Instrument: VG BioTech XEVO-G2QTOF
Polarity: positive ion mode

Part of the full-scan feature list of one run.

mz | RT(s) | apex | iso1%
171.991 | 269 | 1.5e2 | -
308.096 | 269 | 1.4e2 | -
89.505 | 269 | 1.4e2 | -
607.152 | 269 | 1.3e2 | -
294.635 | 269 | 3.2e2 | -
211.137 | 269 | 1.4e2 | -
220.129 | 270 | 2.4e2 | -
211.119 | 270 | 1.1e2 | -
156.966 | 270 | 1.3e2 | -
171.995 | 270 | 1.1e2 | -
173.131 | 271 | 1.6e2 | -
636.244 | 272 | 3.6e2 | -
393.188 | 272 | 1.6e2 | -
450.105 | 272 | 1.5e2 | -
225.592 | 272 | 1.5e2 | -
147.930 | 272 | 1.2e2 | -
135.080 | 272 | 1.1e2 | -
594.300 | 273 | 2.1e2 | -
142.122 | 273 | 1.8e2 | -
211.131 | 273 | 3.1e2 | -
211.167 | 273 | 2.5e2 | -
636.267 | 273 | 2.1e2 | -
143.105 | 274 | 1.1e2 | -
154.988 | 274 | 1.2e2 | -
169.977 | 274 | 2.8e2 | -
535.103 | 275 | 1.9e2 | -
125.097 | 275 | 1.8e2 | -
184.988 | 275 | 1.3e2 | -
163.133 | 275 | 1.2e2 | -
159.063 | 275 | 3.0e2 | -
186.956 | 275 | 2.7e2 | -
678.245 | 275 | 1.6e2 | -
171.149 | 275 | 1.4e2 | -
153.127 | 275 | 1.1e2 | -
141.088 | 275 | 1.1e2 | -
727.181 | 276 | 1.2e2 | -
155.106 | 276 | 1.1e2 | -
535.110 | 276 | 2.1e2 | -
102.034 | 276 | 1.3e2 | -
608.303 | 276 | 3.0e2 | -
195.139 | 277 | 1.3e2 | -
609.299 | 277 | 2.0e2 | -
236.144 | 277 | 1.4e2 | -
143.107 | 277 | 1.1e2 | -
469.149 | 277 | 1.1e2 | -
112.017 | 277 | 3.2e2 | -
706.247 | 277 | 1.4e2 | -
154.989 | 278 | 2.9e2 | -
625.157 | 278 | 2.2e2 | 33
182.984 | 278 | 2.1e2 | -
389.157 | 278 | 1.9e2 | -
171.993 | 278 | 2.2e2 | -
186.951 | 278 | 1.7e2 | -
128.950 | 278 | 3.2e2 | -
423.112 | 278 | 2.4e2 | -
163.038 | 278 | 2.3e2 | -
153.124 | 278 | 2.0e2 | -
609.286 | 278 | 2.0e2 | -
423.097 | 278 | 1.5e2 | -
199.990 | 278 | 1.2e2 | -
112.020 | 279 | 3.3e2 | -
119.086 | 279 | 2.7e2 | -
635.212 | 279 | 1.6e2 | -
527.193 | 279 | 1.4e2 | -
836.299 | 279 | 1.3e2 | -
243.088 | 279 | 3.2e2 | -
777.264 | 279 | 2.8e2 | 51
649.188 | 279 | 1.2e2 | -
777.276 | 280 | 1.9e2 | -
565.122 | 280 | 1.8e2 | -
581.212 | 280 | 1.4e2 | -
171.149 | 280 | 1.2e2 | -
148.058 | 280 | 1.2e2 | -
777.251 | 280 | 3.6e2 | -
130.008 | 280 | 1.4e2 | -
609.171 | 282 | 1.5e2 | -
158.002 | 282 | 2.1e2 | -
130.964 | 282 | 2.7e2 | -
142.123 | 282 | 1.7e2 | -
181.123 | 282 | 1.3e2 | -
590.289 | 283 | 2.2e2 | -
836.282 | 283 | 3.2e2 | -
173.153 | 283 | 2.6e2 | -
450.121 | 283 | 1.3e2 | -
112.017 | 283 | 3.5e2 | -
545.199 | 283 | 2.4e2 | -
648.216 | 283 | 2.2e2 | -
158.004 | 283 | 2.1e2 | -
630.214 | 283 | 1.6e2 | -
308.091 | 283 | 1.6e2 | -
835.292 | 283 | 3.2e2 | -
606.271 | 283 | 1.9e2 | -
99.080 | 283 | 1.8e2 | -
737.330 | 283 | 1.4e2 | -
450.114 | 284 | 2.0e2 | -
620.245 | 284 | 1.5e2 | -
816.254 | 284 | 1.4e2 | -
155.107 | 284 | 1.2e2 | -
169.974 | 284 | 3.1e2 | -
643.176 | 284 | 2.6e2 | -
692.247 | 284 | 1.9e2 | -
153.130 | 284 | 1.7e2 | -
89.507 | 284 | 1.2e2 | -
837.305 | 284 | 1.1e2 | -
632.213 | 284 | 3.6e2 | -
527.201 | 284 | 2.5e2 | -
457.199 | 284 | 1.9e2 | -
125.096 | 284 | 1.7e2 | -
154.993 | 284 | 1.6e2 | -
457.213 | 284 | 1.3e2 | -
355.100 | 284 | 1.4e2 | -
690.210 | 284 | 1.1e2 | -
527.186 | 285 | 1.4e2 | -
692.229 | 285 | 2.3e2 | -
630.182 | 285 | 1.6e2 | -
690.232 | 285 | 1.3e2 | -
606.276 | 285 | 1.5e2 | -
188.958 | 285 | 1.2e2 | -
141.959 | 285 | 1.2e2 | -
1006.904 | 285 | 1.1e2 | -
1006.637 | 286 | 1.7e2 | -
191.147 | 286 | 1.4e2 | -
731.484 | 286 | 1.2e2 | -
509.180 | 286 | 2.5e2 | -
635.222 | 286 | 1.3e2 | -
195.137 | 286 | 1.2e2 | -
1006.404 | 286 | 1.2e2 | -
877.987 | 287 | 2.3e2 | -
635.242 | 287 | 1.6e2 | -
102.033 | 287 | 1.3e2 | -
611.184 | 287 | 1.2e2 | -
777.246 | 287 | 1.5e2 | -
513.211 | 287 | 1.2e2 | -
308.088 | 287 | 1.2e2 | -
662.233 | 288 | 3.1e2 | -
163.040 | 288 | 2.3e2 | -
878.376 | 288 | 1.4e2 | -
510.181 | 288 | 1.2e2 | -
434.117 | 288 | 1.1e2 | -
527.197 | 289 | 1.7e2 | -
285.631 | 289 | 1.5e2 | -
169.978 | 289 | 2.8e2 | -
837.295 | 289 | 2.7e2 | -
837.267 | 289 | 2.0e2 | -
877.971 | 289 | 1.2e2 | -
253.144 | 289 | 1.1e2 | -
110.022 | 291 | 2.9e2 | -
569.239 | 291 | 1.8e2 | -
820.262 | 292 | 1.3e2 | -
139.989 | 292 | 1.2e2 | -
141.961 | 292 | 1.4e2 | -
182.962 | 292 | 1.3e2 | -
158.003 | 292 | 1.3e2 | -
836.281 | 293 | 2.6e2 | -
761.259 | 293 | 1.9e2 | -
571.270 | 293 | 2.2e2 | -
779.241 | 293 | 1.8e2 | -
191.145 | 293 | 1.5e2 | -
155.109 | 293 | 1.1e2 | -
779.274 | 294 | 2.9e2 | -
650.199 | 294 | 2.7e2 | -
835.254 | 294 | 1.9e2 | -
819.269 | 294 | 1.4e2 | -
111.985 | 294 | 1.1e2 | -
484.274 | 294 | 2.4e2 | -
554.266 | 294 | 1.2e2 | -
137.097 | 295 | 1.1e2 | -
449.114 | 295 | 2.0e2 | -
141.958 | 295 | 1.2e2 | -
457.202 | 295 | 2.6e2 | -
618.233 | 295 | 2.0e2 | -
778.279 | 295 | 2.0e2 | -
195.137 | 295 | 1.9e2 | -
128.951 | 295 | 3.3e2 | -
610.174 | 295 | 1.9e2 | -
545.201 | 295 | 1.8e2 | -
458.212 | 295 | 1.6e2 | -
199.987 | 295 | 1.5e2 | -
501.216 | 295 | 1.2e2 | -
778.249 | 295 | 3.1e2 | -
133.102 | 295 | 2.2e2 | -
527.185 | 295 | 2.0e2 | -
186.957 | 295 | 2.0e2 | -
182.982 | 295 | 1.9e2 | -
428.211 | 295 | 1.8e2 | -
505.213 | 295 | 1.5e2 | -
421.188 | 295 | 1.3e2 | -
153.129 | 296 | 1.9e2 | -
509.180 | 296 | 1.7e2 | -
155.106 | 296 | 1.2e2 | -
125.093 | 296 | 1.2e2 | -
439.198 | 296 | 3.6e2 | -
149.930 | 296 | 1.5e2 | -
130.049 | 296 | 1.1e2 | -
449.107 | 296 | 3.0e2 | -
153.124 | 296 | 1.3e2 | -
778.263 | 296 | 1.6e2 | -
495.158 | 296 | 1.3e2 | -
130.962 | 296 | 1.2e2 | -
209.153 | 296 | 1.2e2 | -
355.099 | 296 | 1.2e2 | -
199.136 | 296 | 1.2e2 | -
169.118 | 296 | 1.1e2 | -
195.060 | 296 | 1.4e2 | -
618.244 | 296 | 1.2e2 | -
527.200 | 297 | 3.1e2 | -
545.196 | 297 | 2.1e2 | -
819.266 | 297 | 1.7e2 | -
143.108 | 297 | 1.4e2 | -
89.504 | 297 | 1.4e2 | -
581.212 | 297 | 2.5e2 | -
620.256 | 297 | 2.0e2 | -
182.985 | 297 | 1.9e2 | -
190.958 | 297 | 1.6e2 | -
581.192 | 297 | 1.6e2 | -
630.201 | 297 | 1.1e2 | -
123.115 | 297 | 1.1e2 | -
90.505 | 297 | 1.6e2 | -
102.033 | 297 | 1.4e2 | -
836.258 | 297 | 1.1e2 | -
167.108 | 297 | 1.1e2 | -
511.197 | 297 | 1.7e2 | -
158.000 | 298 | 1.9e2 | -
457.199 | 298 | 1.1e2 | -
169.976 | 298 | 3.2e2 | -
355.108 | 298 | 1.1e2 | -
188.960 | 298 | 1.4e2 | -
581.226 | 298 | 1.2e2 | -
153.125 | 298 | 1.2e2 | -
171.991 | 298 | 2.1e2 | -
184.982 | 298 | 2.0e2 | -
155.107 | 298 | 2.1e2 | -
158.005 | 298 | 2.1e2 | -
182.981 | 298 | 1.3e2 | -
142.122 | 299 | 2.8e2 | -
836.284 | 299 | 1.5e2 | -
110.521 | 299 | 1.1e2 | -
308.094 | 299 | 2.0e2 | -
184.987 | 299 | 1.9e2 | -
209.155 | 300 | 1.4e2 | -
777.245 | 300 | 1.2e2 | -
186.956 | 300 | 2.5e2 | -
128.948 | 300 | 2.1e2 | -
648.216 | 300 | 1.7e2 | -
225.152 | 300 | 1.2e2 | -
169.978 | 300 | 3.6e2 | -
169.085 | 300 | 1.7e2 | -
337.274 | 300 | 1.2e2 | -
153.130 | 300 | 2.0e2 | -
565.174 | 300 | 1.8e2 | -
143.105 | 300 | 1.1e2 | -
113.961 | 302 | 1.2e2 | -
142.126 | 302 | 1.1e2 | -
186.961 | 302 | 2.0e2 | -
197.120 | 302 | 1.3e2 | -
195.144 | 302 | 1.1e2 | -
130.965 | 302 | 3.0e2 | -
163.041 | 302 | 1.7e2 | -
628.181 | 302 | 3.2e2 | -
112.016 | 302 | 2.8e2 | -
169.974 | 302 | 1.5e2 | -
154.992 | 302 | 1.5e2 | -
181.122 | 302 | 1.4e2 | -
586.244 | 302 | 1.1e2 | -
565.226 | 302 | 1.1e2 | -
110.017 | 303 | 2.2e2 | -
428.206 | 303 | 2.2e2 | -
153.125 | 303 | 2.1e2 | -
355.098 | 303 | 1.2e2 | -
765.129 | 304 | 3.1e2 | -
188.962 | 304 | 1.5e2 | -
565.215 | 304 | 1.3e2 | -
139.111 | 304 | 1.2e2 | -
666.180 | 304 | 1.1e2 | -
1249.285 | 305 | 2.7e2 | -
163.038 | 305 | 2.0e2 | -
1251.307 | 305 | 1.9e2 | -
191.142 | 305 | 2.8e2 | -
1249.306 | 305 | 2.4e2 | -
1151.349 | 305 | 2.4e2 | -
547.190 | 305 | 2.4e2 | 52
111.521 | 305 | 1.7e2 | -
666.197 | 305 | 1.6e2 | -
809.089 | 305 | 1.5e2 | -
1170.372 | 305 | 1.4e2 | -
183.132 | 305 | 1.2e2 | -
720.099 | 306 | 1.7e2 | -
610.168 | 306 | 1.5e2 | -
239.165 | 306 | 1.2e2 | -
1250.333 | 306 | 1.2e2 | -
515.229 | 307 | 1.6e2 | -
155.106 | 307 | 1.5e2 | -
761.135 | 308 | 1.9e2 | -
581.203 | 308 | 1.9e2 | -
314.138 | 310 | 1.7e2 | -
1115.358 | 310 | 1.5e2 | -
463.167 | 310 | 1.4e2 | -
646.269 | 311 | 1.6e2 | -
619.165 | 311 | 1.2e2 | -
362.101 | 313 | 1.1e2 | -
724.352 | 313 | 3.3e2 | -
457.292 | 313 | 1.9e2 | -
183.137 | 313 | 1.5e2 | -
495.203 | 313 | 1.4e2 | -
125.095 | 313 | 1.4e2 | -
158.005 | 313 | 1.2e2 | -
612.193 | 314 | 2.8e2 | -
169.977 | 314 | 1.8e2 | -
527.186 | 314 | 1.8e2 | -
155.109 | 315 | 1.5e2 | -
512.186 | 315 | 1.5e2 | -
186.951 | 315 | 1.2e2 | -
102.033 | 315 | 1.1e2 | -
819.268 | 316 | 3.2e2 | -
663.127 | 316 | 2.2e2 | -
195.139 | 316 | 1.5e2 | -
1217.315 | 319 | 3.2e2 | -
612.168 | 319 | 2.0e2 | -
225.151 | 319 | 1.8e2 | -
1119.325 | 319 | 1.6e2 | -
528.203 | 319 | 1.2e2 | -
547.210 | 319 | 1.0e2 | -
1119.369 | 320 | 3.3e2 | 57
449.199 | 320 | 2.2e2 | -
530.208 | 320 | 2.2e2 | -
595.194 | 320 | 1.1e2 | -
745.131 | 321 | 2.3e2 | -
239.167 | 321 | 1.8e2 | -
583.213 | 322 | 2.6e2 | -
725.381 | 322 | 2.5e2 | -
665.119 | 322 | 1.4e2 | -
650.189 | 322 | 3.4e2 | -
554.255 | 322 | 1.7e2 | -
631.282 | 322 | 1.2e2 | -
112.019 | 323 | 2.3e2 | -
142.124 | 323 | 1.7e2 | -
169.980 | 323 | 2.1e2 | -
167.141 | 323 | 1.7e2 | -
535.193 | 323 | 1.4e2 | -
153.127 | 324 | 1.7e2 | -
155.102 | 324 | 1.3e2 | -
396.194 | 324 | 2.0e2 | 50
441.300 | 324 | 1.2e2 | -
128.950 | 326 | 2.0e2 | -
619.276 | 326 | 1.8e2 | -
485.246 | 326 | 1.5e2 | -
155.106 | 326 | 2.4e2 | -
580.199 | 327 | 1.6e2 | -
169.972 | 327 | 1.1e2 | -
487.199 | 327 | 1.7e2 | -
90.508 | 327 | 1.6e2 | -
111.521 | 327 | 1.5e2 | -
186.955 | 328 | 1.9e2 | -
163.036 | 328 | 1.6e2 | -
511.186 | 328 | 3.2e2 | 33
110.019 | 328 | 2.8e2 | -
185.150 | 328 | 1.4e2 | -
195.138 | 328 | 2.0e2 | -
142.121 | 328 | 1.7e2 | -
593.147 | 328 | 1.5e2 | -
513.236 | 328 | 1.3e2 | -
125.097 | 328 | 1.3e2 | -
611.181 | 329 | 1.5e2 | -
567.204 | 329 | 3.2e2 | -
745.162 | 329 | 1.7e2 | -
667.166 | 329 | 1.5e2 | -
495.202 | 329 | 1.2e2 | -
586.231 | 330 | 3.7e2 | -
163.040 | 330 | 2.4e2 | -
503.213 | 331 | 2.5e2 | -
628.174 | 331 | 2.1e2 | -
1053.395 | 331 | 2.0e2 | -
147.932 | 331 | 1.4e2 | -
163.044 | 331 | 1.1e2 | -
763.127 | 332 | 3.2e2 | -
563.195 | 332 | 1.4e2 | -
500.192 | 332 | 1.2e2 | -
765.120 | 335 | 3.5e2 | -
525.265 | 335 | 1.7e2 | -
737.114 | 335 | 1.2e2 | -
188.957 | 335 | 1.2e2 | -
608.145 | 335 | 2.1e2 | -
139.113 | 335 | 1.8e2 | -
764.144 | 336 | 1.4e2 | -
583.212 | 337 | 2.7e2 | -
666.200 | 337 | 2.6e2 | -
190.958 | 337 | 1.5e2 | -
675.227 | 337 | 1.1e2 | -
509.169 | 337 | 3.4e2 | -
583.236 | 337 | 1.2e2 | -
579.189 | 337 | 3.7e2 | -
465.186 | 337 | 1.1e2 | -
565.216 | 338 | 3.1e2 | -
546.222 | 338 | 2.3e2 | -
566.205 | 338 | 1.7e2 | -
583.227 | 338 | 1.7e2 | -
112.019 | 338 | 2.4e2 | -
182.961 | 338 | 1.1e2 | -
110.019 | 338 | 3.6e2 | -
674.239 | 339 | 3.4e2 | -
